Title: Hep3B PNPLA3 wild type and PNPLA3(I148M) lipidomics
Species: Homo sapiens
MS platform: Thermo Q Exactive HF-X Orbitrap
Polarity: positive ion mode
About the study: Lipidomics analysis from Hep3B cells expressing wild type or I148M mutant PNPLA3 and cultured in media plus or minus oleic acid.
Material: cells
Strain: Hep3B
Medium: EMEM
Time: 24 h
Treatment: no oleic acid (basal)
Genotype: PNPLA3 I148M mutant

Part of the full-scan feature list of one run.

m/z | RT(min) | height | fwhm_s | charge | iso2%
1938.7761 | 21.31 | 1.2e6 | 4 | 1 | -
273.1847 | 21.31 | 9.9e5 | 18 | - | -
273.2575 | 21.31 | 9.5e5 | 5 | - | -
201.1637 | 21.31 | 8.7e5 | 4 | - | -
371.3153 | 21.31 | 7.3e5 | 18 | - | -
205.1950 | 21.31 | 5.6e5 | 4 | - | -
968.8640 | 21.33 | 6.3e6 | 6 | 1 | -
697.5896 | 21.33 | 5.2e6 | 4 | 1 | -
391.2840 | 21.33 | 1.3e6 | 21 | - | -
949.8179 | 21.33 | 1.3e6 | 5 | 1 | -
713.5626 | 21.33 | 1.2e6 | 3 | - | -
1294.1408 | 21.33 | 1.2e6 | 4 | - | -
512.4159 | 21.33 | 1.0e6 | 28 | - | -
420.3184 | 21.33 | 9.7e5 | 18 | - | -
1780.6367 | 21.33 | 5.1e5 | 4 | - | -
744.6655 | 21.34 | 3.6e6 | 4 | - | -
987.8338 | 21.34 | 1.6e6 | 7 | 1 | -
645.5811 | 21.34 | 1.0e6 | 4 | - | -
902.8182 | 21.34 | 8.4e5 | 18 | - | -
727.6391 | 21.34 | 8.2e5 | 4 | - | -
1541.4149 | 21.34 | 6.8e5 | 8 | 1 | -
408.3681 | 21.34 | 6.6e5 | 15 | - | -
748.6602 | 21.34 | 6.2e5 | 4 | - | -
824.7689 | 21.34 | 6.0e5 | 8 | - | -
1003.8099 | 21.34 | 5.7e5 | 8 | - | -
1032.8949 | 21.36 | 5.9e6 | 4 | 1 | -
890.8176 | 21.36 | 3.0e6 | 4 | 1 | -
383.3306 | 21.36 | 1.7e6 | 5 | - | -
649.5918 | 21.36 | 5.7e5 | 4 | - | -
350.3261 | 21.36 | 5.3e5 | 12 | - | -
723.6018 | 21.37 | 6.9e6 | 25 | 1 | 14
1393.2502 | 21.37 | 3.9e6 | 5 | 1 | 63
961.8184 | 21.37 | 2.8e6 | 6 | 1 | -
974.8734 | 21.37 | 2.7e6 | 6 | 1 | 29
935.8027 | 21.37 | 2.2e6 | 11 | 1 | 29
939.7781 | 21.37 | 2.1e6 | 6 | 1 | -
963.9054 | 21.37 | 1.3e6 | 20 | - | -
1012.8945 | 21.37 | 1.2e6 | 7 | - | -
739.5759 | 21.37 | 1.2e6 | 6 | - | -
951.7764 | 21.37 | 9.9e5 | 6 | - | -
629.5510 | 21.37 | 7.4e5 | 4 | - | -
1819.6630 | 21.37 | 7.1e5 | 4 | 1 | -
977.7946 | 21.37 | 6.9e5 | 5 | 1 | -
290.2688 | 21.37 | 6.8e5 | 20 | - | -
927.0421 | 21.37 | 6.6e5 | 5 | - | -
239.1487 | 21.37 | 5.6e5 | 8 | - | -
1419.2661 | 21.39 | 3.4e6 | 4 | 1 | 56
862.8216 | 21.39 | 2.5e6 | 5 | 1 | -
1793.6498 | 21.39 | 1.3e6 | 4 | 1 | 89
1619.4643 | 21.39 | 1.1e6 | 4 | 1 | -
617.5508 | 21.39 | 9.1e5 | 6 | - | -
211.1328 | 21.39 | 6.9e5 | 14 | - | -
942.8483 | 21.40 | 5.7e6 | 4 | 1 | -
619.5660 | 21.40 | 4.7e6 | 6 | 1 | -
864.7987 | 21.40 | 1.8e6 | 6 | 1 | -
1005.8582 | 21.40 | 1.3e6 | 22 | - | -
589.5558 | 21.40 | 5.7e5 | 4 | - | -
913.7622 | 21.42 | 5.0e6 | 5 | 1 | 23
591.5347 | 21.42 | 4.7e6 | 5 | 1 | -
1767.6351 | 21.42 | 2.9e6 | 4 | 1 | 83
900.6778 | 21.42 | 2.2e6 | 5 | - | -
885.0840 | 21.42 | 2.1e6 | 5 | 1 | -
563.5394 | 21.42 | 1.9e6 | 5 | 1 | -
935.8839 | 21.42 | 1.6e6 | 5 | 1 | -
901.6944 | 21.42 | 1.3e6 | 5 | - | -
1567.4333 | 21.42 | 1.1e6 | 7 | 1 | 80
743.6786 | 21.42 | 8.7e5 | 16 | - | -
1028.9151 | 21.42 | 8.3e5 | 13 | - | -
877.8054 | 21.42 | 7.5e5 | 23 | - | -
223.2041 | 21.42 | 7.2e5 | 5 | - | -
740.5801 | 21.42 | 5.0e5 | 6 | - | -
1034.9102 | 21.43 | 6.5e6 | 11 | 1 | 38
836.8063 | 21.43 | 3.9e6 | 5 | 1 | 22
1304.2060 | 21.43 | 1.9e6 | 4 | 1 | -
1303.2008 | 21.43 | 1.3e6 | 5 | - | -
271.1515 | 21.43 | 9.9e5 | 12 | - | -
1013.8494 | 21.43 | 9.1e5 | 7 | 1 | -
546.2849 | 21.43 | 7.9e5 | 15 | - | -
708.6092 | 21.43 | 6.4e5 | 16 | - | -
1277.1869 | 21.43 | 6.0e5 | 8 | - | -
1741.6170 | 21.45 | 2.2e6 | 4 | 1 | 70
1329.2201 | 21.45 | 1.4e6 | 9 | 1 | 64
383.3671 | 21.45 | 1.3e6 | 5 | - | -
1060.9272 | 21.45 | 1.2e6 | 13 | 1 | -
367.3358 | 21.45 | 8.6e5 | 13 | - | -
234.0970 | 21.45 | 7.6e5 | 23 | - | -
593.5502 | 21.46 | 6.4e6 | 6 | 1 | 10
565.5188 | 21.46 | 5.4e6 | 5 | 1 | -
922.8423 | 21.46 | 5.1e6 | 5 | 1 | 15
970.8785 | 21.46 | 3.9e6 | 18 | 1 | -
887.7469 | 21.46 | 3.7e6 | 4 | 1 | -
1265.1876 | 21.46 | 3.0e6 | 4 | - | -
756.6647 | 21.46 | 1.4e6 | 4 | - | -
874.3282 | 21.46 | 1.3e6 | 4 | - | -
760.6722 | 21.46 | 1.2e6 | 23 | - | -
859.4017 | 21.46 | 1.1e6 | 4 | - | -
584.4734 | 21.46 | 1.1e6 | 169 | - | -
875.3426 | 21.46 | 8.2e5 | 4 | - | -
504.0412 | 21.46 | 7.1e5 | 13 | - | -
860.3940 | 21.46 | 6.9e5 | 4 | - | -
381.3514 | 21.46 | 6.7e5 | 5 | - | -
654.6181 | 21.48 | 3.9e6 | 4 | 1 | -
1355.2346 | 21.48 | 1.9e6 | 6 | - | -
1503.4007 | 21.48 | 1.5e6 | 4 | 1 | 37
1318.2203 | 21.48 | 1.2e6 | 4 | - | -
810.7901 | 21.48 | 1.2e6 | 4 | - | -
552.5071 | 21.48 | 5.2e5 | 5 | - | -
1593.4493 | 21.49 | 4.7e6 | 4 | 1 | 62
996.8945 | 21.49 | 1.8e6 | 13 | 1 | -
713.6554 | 21.49 | 9.0e5 | 24 | - | -
688.5212 | 21.49 | 7.6e5 | 20 | - | -
285.2424 | 21.49 | 7.2e5 | 16 | - | -
226.9514 | 21.49 | 6.0e5 | 13 | - | -
1407.2657 | 21.51 | 2.4e6 | 5 | 1 | 54
247.2419 | 21.51 | 2.2e6 | 6 | 1 | -
273.2575 | 21.51 | 2.1e6 | 5 | - | -
704.6305 | 21.51 | 1.8e6 | 224 | - | -
313.2888 | 21.51 | 1.1e6 | 5 | - | -
438.3787 | 21.51 | 1.0e6 | 28 | - | -
256.2633 | 21.51 | 8.5e5 | 26 | - | -
727.6385 | 21.52 | 5.9e6 | 5 | 1 | -
243.2107 | 21.52 | 4.4e6 | 5 | 1 | -
287.2732 | 21.52 | 3.9e6 | 5 | 1 | -
257.2262 | 21.52 | 3.8e6 | 5 | 1 | -
765.5941 | 21.52 | 3.5e6 | 6 | 1 | 19
259.2419 | 21.52 | 3.2e6 | 5 | - | -
215.1795 | 21.52 | 3.1e6 | 5 | - | -
1476.2416 | 21.52 | 2.6e6 | 5 | 1 | 85
229.1950 | 21.52 | 2.6e6 | 4 | - | -
233.2262 | 21.52 | 2.4e6 | 5 | - | -
313.3212 | 21.52 | 2.2e6 | 230 | - | -
800.6900 | 21.52 | 2.1e6 | 5 | 1 | -
203.1794 | 21.52 | 1.8e6 | 6 | - | -
201.1638 | 21.52 | 1.6e6 | 5 | - | -
383.3304 | 21.52 | 1.6e6 | 5 | - | -
738.7589 | 21.52 | 1.5e6 | 5 | - | -
219.2106 | 21.52 | 1.5e6 | 5 | - | -
217.1949 | 21.52 | 1.2e6 | 6 | - | -
371.4357 | 21.52 | 1.2e6 | 5 | - | -
367.2853 | 21.52 | 1.1e6 | 5 | - | -
255.2107 | 21.52 | 9.0e5 | 4 | - | -
245.2262 | 21.52 | 8.0e5 | 5 | - | -
205.1949 | 21.52 | 8.0e5 | 5 | - | -
246.2427 | 21.52 | 7.4e5 | 13 | - | -
299.2731 | 21.52 | 7.2e5 | 5 | - | -
327.3044 | 21.52 | 7.0e5 | 4 | - | -
963.8338 | 21.54 | 3.0e6 | 5 | 1 | -
261.2575 | 21.54 | 1.2e6 | 5 | - | -
723.5106 | 21.54 | 1.1e6 | 9 | - | -
674.6188 | 21.54 | 6.2e5 | 15 | - | -
204.0978 | 21.54 | 6.0e5 | 19 | - | -
657.5927 | 21.55 | 3.5e6 | 91 | 1 | 94
1434.2865 | 21.55 | 1.0e6 | 4 | - | -
1014.9056 | 21.55 | 1.0e6 | 9 | - | -
1396.2705 | 21.55 | 8.9e5 | 4 | - | -
1022.9079 | 21.55 | 6.3e5 | 8 | - | -
851.7882 | 21.55 | 6.2e5 | 16 | - | -
681.5974 | 21.55 | 5.4e5 | 5 | - | -
988.8891 | 21.57 | 6.7e6 | 5 | 1 | 24
953.7927 | 21.57 | 4.8e6 | 4 | 1 | 33
631.5651 | 21.57 | 3.6e6 | 5 | 1 | -
974.9092 | 21.57 | 3.1e6 | 5 | 1 | -
1356.2357 | 21.57 | 2.2e6 | 4 | 1 | -
233.2181 | 21.57 | 6.5e5 | 4 | - | -
233.4625 | 21.57 | 6.3e5 | 4 | - | -
1633.4801 | 21.58 | 4.3e6 | 4 | 1 | 53
1847.6953 | 21.58 | 2.9e6 | 6 | 1 | -
1685.5104 | 21.58 | 2.2e6 | 6 | 1 | 91
941.2525 | 21.58 | 1.6e6 | 6 | 1 | -
775.6373 | 21.58 | 1.4e6 | 4 | - | -
760.5825 | 21.58 | 1.0e6 | 25 | - | -
706.6491 | 21.58 | 9.6e5 | 4 | - | -
233.2116 | 21.58 | 8.5e5 | 4 | - | -
924.5872 | 21.60 | 1.5e6 | 6 | - | -
1874.7130 | 21.60 | 1.1e6 | 6 | 1 | -
1027.9117 | 21.60 | 1.0e6 | 51 | - | -
925.5793 | 21.60 | 1.0e6 | 4 | - | -
565.5660 | 21.60 | 9.9e5 | 13 | - | -
246.1012 | 21.60 | 8.5e5 | 24 | - | -
218.2114 | 21.60 | 7.8e5 | 21 | - | -
661.6112 | 21.60 | 7.4e5 | 5 | - | -
699.6026 | 21.61 | 3.4e6 | 60 | - | -
666.6005 | 21.61 | 1.9e6 | 18 | - | -
603.5346 | 21.61 | 1.8e6 | 4 | - | -
526.4314 | 21.61 | 1.6e6 | 227 | - | -
1827.6372 | 21.61 | 1.4e6 | 4 | - | -
394.3525 | 21.61 | 9.7e5 | 71 | - | -
226.9649 | 21.61 | 9.0e5 | 5 | - | -
701.5827 | 21.61 | 8.5e5 | 11 | - | -
948.8940 | 21.63 | 6.1e6 | 5 | 1 | -
665.6548 | 21.63 | 4.3e6 | 62 | - | -
746.6575 | 21.63 | 3.2e6 | 13 | - | -
1800.6150 | 21.63 | 2.5e6 | 4 | 1 | 103
226.7077 | 21.63 | 1.6e6 | 6 | - | -
226.7143 | 21.63 | 1.2e6 | 5 | - | -
1018.9748 | 21.63 | 1.2e6 | 4 | - | -
226.9586 | 21.63 | 1.0e6 | 5 | - | -
672.5259 | 21.63 | 7.4e5 | 20 | - | -
400.3209 | 21.63 | 6.2e5 | 21 | - | -
226.8351 | 21.63 | 5.7e5 | 4 | - | -
